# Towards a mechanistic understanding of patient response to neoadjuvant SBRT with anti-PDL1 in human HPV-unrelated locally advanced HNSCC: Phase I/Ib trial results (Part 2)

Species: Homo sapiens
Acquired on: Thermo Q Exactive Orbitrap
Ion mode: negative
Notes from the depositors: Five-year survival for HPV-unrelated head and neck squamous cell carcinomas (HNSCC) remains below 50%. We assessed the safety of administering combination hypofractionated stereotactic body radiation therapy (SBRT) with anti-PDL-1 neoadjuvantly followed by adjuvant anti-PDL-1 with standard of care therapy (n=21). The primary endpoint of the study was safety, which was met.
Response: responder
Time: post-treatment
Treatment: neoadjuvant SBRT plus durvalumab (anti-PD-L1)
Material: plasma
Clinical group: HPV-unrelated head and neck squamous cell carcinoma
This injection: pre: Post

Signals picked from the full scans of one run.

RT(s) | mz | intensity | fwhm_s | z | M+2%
33 | 293.942 | 7.0e5 | 5 | - | -
33 | 219.011 | 5.9e5 | 2 | - | -
33 | 231.457 | 5.6e5 | 4 | - | -
33 | 96.959 | 3.5e5 | 1 | - | -
34 | 439.964 | 1.7e6 | 4 | - | -
34 | 307.958 | 1.5e6 | 5 | - | -
34 | 438.966 | 1.0e6 | 5 | - | -
34 | 203.947 | 6.5e5 | 5 | - | -
34 | 100.998 | 5.9e5 | 2 | - | -
34 | 308.956 | 4.9e5 | 5 | - | -
34 | 440.961 | 4.5e5 | 4 | 1 | 16
34 | 247.937 | 2.7e5 | 4 | - | -
34 | 290.944 | 2.4e5 | 5 | - | -
34 | 407.004 | 8.9e5 | 3 | - | -
35 | 202.998 | 3.1e6 | 3 | 2 | -
35 | 232.988 | 6.3e5 | 4 | - | -
35 | 190.801 | 2.7e5 | 3 | - | -
36 | 306.960 | 1.2e6 | 5 | - | -
36 | 204.944 | 3.7e5 | 4 | - | -
36 | 217.475 | 4.7e6 | 3 | 2 | -
36 | 630.993 | 2.8e6 | 4 | 1 | 44
36 | 435.958 | 2.3e6 | 3 | 1 | -
36 | 391.032 | 1.9e6 | 4 | 1 | -
36 | 246.939 | 1.1e6 | 5 | - | -
36 | 207.015 | 1.1e6 | 2 | - | -
36 | 202.948 | 9.1e5 | 5 | - | -
36 | 238.833 | 9.1e5 | 2 | - | -
36 | 310.969 | 8.7e5 | 3 | - | -
36 | 194.926 | 7.7e5 | 1 | - | -
36 | 230.030 | 7.5e5 | 2 | - | -
36 | 130.021 | 7.3e5 | 2 | - | -
36 | 536.933 | 7.3e5 | 2 | - | -
36 | 537.931 | 5.3e5 | 3 | - | -
36 | 627.984 | 5.3e5 | 2 | - | -
36 | 244.938 | 4.8e5 | 3 | - | -
36 | 390.036 | 4.5e5 | 3 | - | -
36 | 216.477 | 3.9e5 | 2 | - | -
36 | 538.929 | 3.9e5 | 2 | - | -
36 | 155.950 | 3.7e5 | 3 | - | -
36 | 433.962 | 2.7e5 | 2 | - | -
36 | 290.982 | 2.6e5 | 2 | - | -
36 | 89.011 | 2.2e5 | 2 | - | -
36 | 116.948 | 2.1e5 | 5 | - | -
36 | 96.959 | 1.6e7 | 2 | - | -
36 | 348.000 | 5.6e5 | 3 | - | -
36 | 261.942 | 5.3e5 | 4 | - | -
36 | 191.296 | 3.1e5 | 3 | - | -
36 | 95.506 | 2.7e5 | 2 | - | -
36 | 114.932 | 2.5e5 | 2 | - | -
37 | 112.936 | 2.4e6 | 2 | - | -
37 | 154.997 | 2.0e6 | 2 | - | -
37 | 128.010 | 1.6e6 | 2 | - | -
37 | 190.799 | 8.9e5 | 2 | - | -
37 | 98.954 | 7.2e5 | 3 | - | -
37 | 73.028 | 7.1e5 | 2 | - | -
37 | 191.019 | 2.0e9 | 2 | 1 | 1
37 | 111.007 | 7.8e7 | 2 | 1 | 1
37 | 87.007 | 3.5e7 | 2 | 1 | -
37 | 173.008 | 2.6e7 | 3 | 1 | 2
37 | 129.018 | 1.5e7 | 2 | - | -
37 | 613.020 | 9.5e6 | 1 | 1 | 6
37 | 147.029 | 8.2e6 | 2 | 1 | -
37 | 85.028 | 6.7e6 | 2 | 1 | -
37 | 84.020 | 4.9e6 | 2 | 1 | -
37 | 597.042 | 4.3e6 | 1 | 1 | -
37 | 95.005 | 3.6e6 | 2 | - | -
37 | 209.993 | 3.5e6 | 1 | - | -
37 | 142.965 | 1.2e6 | 2 | - | -
37 | 133.013 | 1.1e6 | 2 | - | -
37 | 130.997 | 1.0e6 | 3 | - | -
37 | 101.023 | 1.0e6 | 2 | - | -
37 | 199.941 | 9.3e5 | 4 | - | -
37 | 191.238 | 8.5e5 | 3 | - | -
37 | 292.945 | 6.4e5 | 5 | - | -
37 | 383.046 | 6.3e5 | 3 | - | -
37 | 502.982 | 6.2e5 | 1 | - | -
37 | 248.934 | 6.0e5 | 5 | - | -
37 | 243.931 | 5.4e5 | 4 | - | -
37 | 288.987 | 1.4e7 | 2 | 1 | 2
37 | 274.972 | 7.4e6 | 1 | - | -
37 | 273.010 | 6.8e6 | 1 | 1 | 12
37 | 168.998 | 6.3e6 | 2 | - | -
37 | 184.976 | 4.6e6 | 1 | - | -
37 | 420.993 | 4.2e6 | 1 | - | -
37 | 246.977 | 3.7e6 | 1 | - | -
37 | 258.994 | 2.9e6 | 1 | - | -
37 | 405.016 | 2.6e6 | 2 | - | -
37 | 205.035 | 1.5e6 | 2 | - | -
37 | 228.966 | 1.5e6 | 1 | - | -
37 | 126.987 | 1.3e6 | 1 | - | -
37 | 170.960 | 1.3e6 | 2 | - | -
37 | 244.998 | 1.2e6 | 1 | - | -
37 | 154.983 | 1.2e6 | 1 | - | -
37 | 231.000 | 1.0e6 | 1 | - | -
37 | 170.996 | 7.4e5 | 1 | - | -
37 | 230.982 | 7.4e5 | 1 | - | -
37 | 710.992 | 3.2e5 | 2 | - | -
37 | 145.013 | 3.0e5 | 2 | - | -
38 | 405.028 | 9.9e6 | 1 | 1 | -
38 | 96.968 | 9.0e6 | 2 | - | -
38 | 78.957 | 1.7e6 | 2 | - | -
38 | 146.045 | 1.2e6 | 2 | - | -
38 | 213.001 | 1.1e7 | 1 | 1 | -
38 | 270.960 | 8.7e6 | 1 | - | -
38 | 328.919 | 3.8e6 | 1 | - | -
38 | 272.957 | 2.9e6 | 1 | - | -
38 | 330.916 | 2.3e6 | 1 | - | -
38 | 280.989 | 1.8e6 | 1 | - | -
38 | 154.927 | 1.3e6 | 1 | - | -
38 | 134.893 | 1.2e6 | 1 | - | -
38 | 169.011 | 1.0e6 | 1 | - | -
38 | 259.007 | 8.3e5 | 1 | - | -
38 | 156.924 | 5.0e5 | 1 | - | -
38 | 196.842 | 4.2e5 | 1 | - | -
38 | 135.029 | 3.3e5 | 1 | - | -
38 | 195.050 | 3.0e5 | 2 | - | -
38 | 288.778 | 3.1e6 | 2 | - | -
38 | 295.004 | 2.1e6 | 3 | - | -
38 | 234.868 | 3.7e5 | 1 | - | -
38 | 239.015 | 3.4e5 | 3 | - | -
39 | 92.926 | 6.0e7 | 1 | - | -
39 | 94.924 | 4.2e7 | 1 | - | -
39 | 268.801 | 1.3e7 | 1 | - | -
39 | 270.798 | 8.5e6 | 1 | - | -
39 | 266.804 | 8.5e6 | 1 | - | -
39 | 96.921 | 6.9e6 | 1 | - | -
39 | 150.885 | 5.8e6 | 1 | - | -
39 | 152.882 | 5.8e6 | 1 | - | -
39 | 210.842 | 3.8e6 | 1 | - | -
39 | 326.759 | 3.0e6 | 1 | - | -
39 | 208.845 | 2.8e6 | 1 | - | -
39 | 272.795 | 2.8e6 | 1 | - | -
39 | 328.756 | 2.5e6 | 1 | - | -
39 | 154.880 | 1.9e6 | 1 | - | -
39 | 278.830 | 1.8e6 | 1 | - | -
39 | 212.839 | 1.8e6 | 1 | - | -
39 | 324.762 | 1.6e6 | 1 | - | -
39 | 276.832 | 1.4e6 | 1 | - | -
39 | 290.775 | 9.7e5 | 2 | - | -
39 | 146.982 | 1.1e7 | 1 | - | -
39 | 145.049 | 8.3e6 | 2 | - | -
39 | 148.979 | 3.3e6 | 1 | - | -
39 | 138.874 | 2.9e6 | 1 | - | -
39 | 136.876 | 2.5e6 | 1 | - | -
39 | 292.845 | 1.9e6 | 2 | - | -
39 | 290.848 | 1.5e6 | 1 | - | -
39 | 300.877 | 1.1e6 | 1 | - | -
39 | 316.890 | 1.1e6 | 1 | - | -
39 | 314.893 | 9.9e5 | 1 | - | -
39 | 294.842 | 9.8e5 | 1 | - | -
39 | 302.874 | 8.6e5 | 1 | - | -
39 | 232.889 | 7.3e5 | 1 | - | -
39 | 234.886 | 7.1e5 | 1 | - | -
39 | 220.871 | 6.9e5 | 1 | - | -
39 | 218.873 | 6.6e5 | 1 | - | -
39 | 286.861 | 3.8e5 | 1 | - | -
39 | 160.914 | 3.5e5 | 1 | - | -
39 | 176.927 | 3.5e5 | 1 | - | -
39 | 382.880 | 3.4e5 | 2 | - | -
39 | 384.877 | 3.2e5 | 1 | - | -
39 | 318.887 | 3.2e5 | 1 | - | -
39 | 162.911 | 2.6e5 | 1 | - | -
39 | 228.902 | 2.4e5 | 1 | - | -
39 | 89.023 | 8.0e7 | 2 | 1 | 1
39 | 80.915 | 2.4e7 | 2 | - | -
39 | 78.917 | 2.3e7 | 2 | - | -
39 | 116.971 | 1.7e7 | 2 | 1 | 34
39 | 102.955 | 8.3e6 | 2 | - | -
39 | 201.037 | 4.4e6 | 1 | - | -
39 | 157.011 | 3.6e6 | 2 | 1 | -
39 | 104.952 | 3.0e6 | 2 | - | -
39 | 128.034 | 1.6e6 | 2 | - | -
39 | 338.937 | 1.4e6 | 1 | - | -
39 | 324.921 | 1.2e6 | 1 | - | -
39 | 256.934 | 1.1e6 | 1 | - | -
39 | 340.934 | 8.0e5 | 1 | - | -
39 | 203.020 | 7.8e5 | 1 | - | -
39 | 326.918 | 7.1e5 | 1 | - | -
39 | 242.918 | 7.0e5 | 2 | - | -
39 | 420.940 | 7.0e5 | 1 | - | -
39 | 184.959 | 6.8e5 | 2 | - | -
39 | 406.924 | 5.6e5 | 1 | - | -
39 | 258.931 | 5.2e5 | 2 | - | -
39 | 174.930 | 5.1e5 | 2 | - | -
39 | 398.893 | 4.7e5 | 1 | - | -
39 | 249.035 | 4.5e5 | 2 | - | -
39 | 396.895 | 4.5e5 | 1 | - | -
39 | 160.921 | 4.1e5 | 1 | - | -
39 | 244.915 | 4.0e5 | 2 | - | -
39 | 310.906 | 4.0e5 | 1 | - | -
39 | 162.919 | 4.0e5 | 1 | - | -
39 | 422.937 | 3.4e5 | 1 | - | -
39 | 310.989 | 3.3e5 | 1 | - | -
39 | 131.982 | 3.2e5 | 1 | - | -
39 | 176.009 | 2.9e5 | 1 | - | -
39 | 312.903 | 2.7e5 | 1 | - | -
39 | 161.993 | 2.5e5 | 1 | - | -
39 | 133.049 | 2.2e5 | 2 | - | -
39 | 103.951 | 2.1e5 | 2 | - | -
39 | 215.032 | 2.1e7 | 2 | 1 | 32
39 | 171.026 | 6.7e6 | 1 | 1 | -
39 | 145.061 | 5.7e6 | 2 | 1 | -
39 | 87.007 | 5.7e6 | 2 | - | -
39 | 269.088 | 3.4e6 | 1 | 1 | -
39 | 362.982 | 2.0e6 | 1 | - | -
39 | 280.978 | 1.9e6 | 1 | - | -
39 | 348.966 | 1.6e6 | 1 | - | -
39 | 124.006 | 1.3e6 | 2 | - | -
39 | 266.963 | 1.3e6 | 1 | - | -
39 | 198.975 | 1.1e6 | 2 | - | -
39 | 444.985 | 1.1e6 | 1 | - | -
39 | 74.023 | 1.0e6 | 2 | - | -
39 | 430.969 | 1.0e6 | 2 | 1 | 27
39 | 258.982 | 1.0e6 | 1 | - | -
39 | 260.980 | 9.8e5 | 1 | - | -
39 | 335.034 | 8.5e5 | 1 | - | -
39 | 253.030 | 7.2e5 | 1 | - | -
39 | 156.027 | 6.8e5 | 2 | - | -
39 | 282.975 | 6.8e5 | 1 | - | -
39 | 334.950 | 6.5e5 | 2 | - | -
39 | 364.978 | 6.0e5 | 2 | - | -
39 | 104.034 | 5.9e5 | 2 | - | -
39 | 350.963 | 5.3e5 | 1 | - | -
39 | 526.988 | 5.2e5 | 1 | - | -
39 | 200.053 | 4.9e5 | 2 | - | -
39 | 186.037 | 4.6e5 | 2 | - | -
39 | 252.947 | 4.5e5 | 1 | - | -
39 | 403.021 | 4.3e5 | 1 | - | -
39 | 416.953 | 4.0e5 | 1 | - | -
39 | 446.981 | 3.8e5 | 1 | - | -
39 | 498.956 | 3.5e5 | 1 | - | -
39 | 392.992 | 2.9e5 | 1 | - | -
39 | 580.959 | 2.7e5 | 1 | - | -
39 | 235.020 | 2.6e5 | 2 | - | -
39 | 145.998 | 2.4e5 | 1 | - | -
39 | 174.087 | 2.3e5 | 1 | - | -
39 | 485.024 | 2.2e5 | 1 | - | -
40 | 141.016 | 4.6e7 | 5 | - | -
40 | 127.000 | 2.1e7 | 8 | 1 | -
40 | 167.020 | 2.1e7 | 1 | 1 | -
40 | 179.055 | 1.8e7 | 2 | 1 | 1
40 | 103.039 | 6.4e6 | 2 | 1 | -
40 | 305.023 | 6.2e6 | 5 | 1 | -
40 | 223.019 | 5.1e6 | 5 | 1 | -
40 | 225.061 | 3.2e6 | 2 | 1 | 25
40 | 119.034 | 3.1e6 | 2 | - | -
40 | 101.023 | 2.9e6 | 2 | - | -
40 | 161.044 | 2.7e6 | 2 | 1 | -
40 | 113.023 | 2.7e6 | 2 | - | -
40 | 71.012 | 2.3e6 | 2 | - | -
40 | 239.077 | 2.3e6 | 2 | 1 | -
40 | 143.034 | 1.9e6 | 2 | 1 | -
40 | 185.042 | 1.1e6 | 1 | - | -
40 | 88.039 | 1.1e6 | 2 | - | -
40 | 118.050 | 1.0e6 | 2 | - | -
40 | 359.119 | 9.6e5 | 1 | - | -
40 | 321.080 | 8.8e5 | 2 | - | -
40 | 177.039 | 8.1e5 | 1 | - | -
40 | 131.034 | 7.1e5 | 2 | - | -
40 | 512.972 | 6.0e5 | 1 | - | -
40 | 170.042 | 5.9e5 | 1 | - | -
40 | 149.044 | 5.2e5 | 2 | - | -
40 | 213.049 | 5.1e5 | 2 | - | -
40 | 98.023 | 4.1e5 | 5 | - | -
40 | 249.024 | 4.1e5 | 1 | - | -
40 | 377.007 | 3.9e5 | 2 | - | -
40 | 307.065 | 3.8e5 | 2 | - | -
40 | 131.081 | 3.5e5 | 5 | - | -
40 | 181.070 | 3.4e5 | 2 | - | -
40 | 594.975 | 3.3e5 | 1 | - | -
40 | 608.991 | 2.9e5 | 1 | - | -
40 | 127.995 | 2.8e5 | 5 | - | -
40 | 159.029 | 2.6e5 | 1 | - | -
40 | 261.059 | 2.5e5 | 1 | - | -
40 | 175.024 | 2.5e5 | 3 | - | -
40 | 384.974 | 2.3e5 | 2 | - | -
40 | 183.015 | 2.2e5 | 1 | - | -
40 | 387.026 | 4.4e6 | 5 | - | -
40 | 209.004 | 3.0e6 | 7 | 1 | -
40 | 469.029 | 2.0e6 | 5 | - | -
40 | 551.032 | 1.1e6 | 5 | - | -
40 | 154.061 | 9.6e5 | 2 | - | -
40 | 633.035 | 5.2e5 | 1 | 1 | -
40 | 115.050 | 4.2e5 | 3 | - | -
40 | 403.083 | 2.3e5 | 1 | - | -
40 | 196.058 | 5.6e5 | 1 | - | -
40 | 182.042 | 2.8e5 | 1 | - | -
41 | 197.031 | 2.0e6 | 1 | - | -
41 | 114.055 | 1.7e6 | 1 | - | -
41 | 383.156 | 4.5e5 | 1 | - | -
41 | 199.037 | 3.1e5 | 1 | - | -
41 | 486.865 | 2.8e5 | 1 | - | -
41 | 296.135 | 2.3e5 | 1 | - | -
41 | 126.904 | 1.6e8 | 1 | - | -
41 | 203.092 | 4.8e7 | 1 | 1 | -
41 | 440.860 | 1.4e7 | 1 | 1 | -
41 | 568.772 | 1.2e7 | 1 | 1 | -
41 | 694.765 | 6.4e6 | 1 | 1 | -
41 | 130.086 | 6.4e6 | 1 | 1 | -
41 | 116.070 | 5.1e6 | 1 | 1 | -
41 | 129.054 | 4.7e6 | 1 | 1 | -
41 | 263.023 | 3.7e6 | 1 | - | -
41 | 680.750 | 3.6e6 | 1 | 1 | -
41 | 526.761 | 3.4e6 | 1 | - | -
41 | 398.849 | 3.3e6 | 1 | - | -
41 | 285.095 | 3.1e6 | 1 | 1 | -
41 | 83.049 | 2.8e6 | 1 | 1 | -
41 | 180.066 | 2.8e6 | 1 | - | -
41 | 211.061 | 2.4e6 | 1 | 1 | -
41 | 276.799 | 2.2e6 | 1 | - | -
41 | 312.948 | 2.1e6 | 1 | - | -
41 | 198.074 | 2.0e6 | 1 | - | -
41 | 293.034 | 1.9e6 | 1 | - | -
41 | 223.082 | 1.9e6 | 1 | 1 | -
41 | 117.054 | 1.7e6 | 1 | - | -
41 | 271.080 | 1.7e6 | 1 | - | -
41 | 458.870 | 1.6e6 | 1 | - | -
41 | 115.039 | 1.5e6 | 1 | - | -
41 | 411.129 | 1.3e6 | 1 | - | -
41 | 212.002 | 1.3e6 | 1 | - | -
41 | 716.747 | 1.3e6 | 1 | 1 | -
41 | 188.985 | 1.2e6 | 1 | - | -
41 | 212.090 | 1.1e6 | 2 | - | -
41 | 586.783 | 1.1e6 | 1 | - | -
41 | 112.050 | 1.1e6 | 2 | - | -
41 | 359.098 | 1.1e6 | 1 | - | -
41 | 798.751 | 9.4e5 | 2 | - | -
41 | 123.044 | 9.4e5 | 1 | - | -
41 | 312.823 | 8.7e5 | 5 | - | -
41 | 784.735 | 8.2e5 | 2 | - | -
41 | 184.058 | 7.6e5 | 2 | - | -
41 | 792.826 | 7.4e5 | 1 | - | -
41 | 209.066 | 7.3e5 | 1 | - | -
41 | 367.098 | 7.0e5 | 2 | - | -
41 | 121.028 | 6.8e5 | 2 | - | -
41 | 702.732 | 6.6e5 | 2 | - | -
41 | 243.062 | 5.9e5 | 1 | - | -
41 | 776.768 | 5.6e5 | 1 | - | -
41 | 163.060 | 5.2e5 | 1 | - | -
41 | 131.070 | 5.1e5 | 1 | - | -
41 | 227.056 | 4.5e5 | 1 | - | -
41 | 353.083 | 4.4e5 | 2 | - | -
41 | 205.060 | 4.4e5 | 1 | - | -
41 | 634.744 | 4.3e5 | 1 | - | -
41 | 208.907 | 4.3e5 | 1 | - | -
41 | 880.753 | 3.9e5 | 1 | - | -
41 | 866.738 | 3.8e5 | 2 | - | -
41 | 449.101 | 3.8e5 | 2 | - | -
41 | 670.721 | 3.8e5 | 1 | - | -
41 | 187.097 | 3.7e5 | 1 | - | -
41 | 280.077 | 3.5e5 | 2 | - | -
41 | 165.031 | 3.5e5 | 1 | - | -
41 | 100.021 | 3.5e5 | 1 | - | -
41 | 148.042 | 3.3e5 | 1 | - | -
41 | 197.067 | 3.3e5 | 1 | - | -
41 | 435.086 | 3.0e5 | 2 | - | -
41 | 151.039 | 2.6e5 | 1 | - | -
41 | 362.081 | 2.6e5 | 1 | - | -
41 | 770.719 | 2.5e5 | 1 | - | -
41 | 73.028 | 2.4e5 | 2 | - | -
41 | 462.841 | 2.4e5 | 1 | - | -
41 | 159.065 | 2.4e5 | 1 | - | -
41 | 194.891 | 2.3e5 | 1 | - | -
41 | 81.033 | 2.3e5 | 2 | - | -
41 | 262.069 | 2.3e5 | 1 | - | -
41 | 173.081 | 2.2e5 | 1 | - | -
41 | 164.071 | 1.4e6 | 2 | 1 | -
41 | 472.886 | 7.2e5 | 1 | - | -
41 | 246.074 | 2.3e5 | 2 | - | -
42 | 142.019 | 1.9e6 | 5 | 1 | -
42 | 187.006 | 3.5e5 | 4 | - | -
42 | 715.038 | 2.6e5 | 3 | - | -
43 | 373.010 | 4.3e6 | 6 | 1 | 2
43 | 455.013 | 2.3e6 | 6 | 1 | 3
43 | 619.019 | 8.5e5 | 4 | 1 | 4
43 | 701.023 | 5.1e5 | 4 | 1 | -
43 | 388.030 | 4.1e5 | 5 | - | -
43 | 470.033 | 2.5e5 | 5 | - | -
43 | 470.987 | 2.1e5 | 4 | - | -
43 | 291.007 | 4.9e6 | 6 | 1 | 2
43 | 358.995 | 2.8e6 | 5 | 1 | 2
43 | 276.992 | 2.5e6 | 7 | 1 | 2
43 | 440.998 | 1.8e6 | 4 | 1 | 3
43 | 537.016 | 1.5e6 | 4 | 1 | 4
43 | 523.001 | 1.3e6 | 4 | 1 | -
43 | 344.979 | 1.1e6 | 5 | 1 | -
43 | 194.988 | 9.6e5 | 6 | 1 | -
43 | 605.004 | 8.8e5 | 4 | 1 | 4
43 | 426.982 | 8.7e5 | 5 | 1 | -
43 | 508.985 | 7.6e5 | 5 | 1 | -
43 | 687.007 | 5.9e5 | 3 | 1 | 6
43 | 590.988 | 5.5e5 | 4 | 1 | -
43 | 672.992 | 4.6e5 | 4 | 1 | -
43 | 412.966 | 3.2e5 | 5 | 1 | -
43 | 494.969 | 3.2e5 | 5 | 1 | -
43 | 576.973 | 2.7e5 | 5 | 1 | -
43 | 145.097 | 2.6e5 | 8 | - | -
43 | 156.990 | 2.4e5 | 6 | - | -
43 | 658.976 | 2.4e5 | 4 | 1 | -
43 | 769.010 | 2.4e5 | 3 | 1 | -
